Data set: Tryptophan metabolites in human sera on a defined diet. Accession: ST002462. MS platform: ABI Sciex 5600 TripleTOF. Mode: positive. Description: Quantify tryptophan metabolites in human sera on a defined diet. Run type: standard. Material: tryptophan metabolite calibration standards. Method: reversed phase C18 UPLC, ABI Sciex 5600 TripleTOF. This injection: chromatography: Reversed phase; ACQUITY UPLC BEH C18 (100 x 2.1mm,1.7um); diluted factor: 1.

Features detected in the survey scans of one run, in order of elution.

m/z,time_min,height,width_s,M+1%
105.963,16.83,5.0e1,16,-
185.005,16.87,7.9e1,44,-
245.107,16.87,7.0e1,21,-
293.246,16.87,6.8e1,25,-
341.351,16.94,1.7e2,23,-
241.208,16.94,1.6e2,16,-
275.198,16.94,1.3e2,18,-
163.130,16.94,1.2e2,21,-
327.118,16.94,1.1e2,62,-
185.175,16.94,9.6e1,37,-
293.171,16.94,9.5e1,30,-
243.913,16.94,9.0e1,28,-
110.019,16.94,7.7e1,23,-
265.174,16.94,7.4e1,21,-
218.135,16.98,1.5e2,18,-
213.172,16.98,1.1e2,12,-
145.137,16.98,9.3e1,44,-
341.200,16.98,8.1e1,64,-
157.139,16.98,7.0e1,23,-
193.105,16.98,6.7e1,16,-
148.100,16.98,6.2e1,11,-
95.057,16.98,5.3e1,14,-
395.383,17.02,1.5e2,76,-
288.958,17.02,8.2e1,32,-
148.128,17.02,5.8e1,21,-
80.952,17.02,5.6e1,16,-
301.178,17.10,2.0e2,21,-
373.323,17.10,1.6e2,25,-
401.356,17.10,1.6e2,44,-
375.336,17.10,1.3e2,16,-
326.418,17.10,1.3e2,51,-
171.098,17.10,1.2e2,92,-
340.398,17.10,8.5e1,28,-
351.182,17.10,8.1e1,21,-
269.208,17.10,7.6e1,23,-
214.113,17.10,7.0e1,21,-
355.156,17.14,1.6e2,30,-
253.246,17.14,8.9e1,30,-
373.278,17.17,2.1e2,18,-
281.281,17.17,2.0e2,11,-
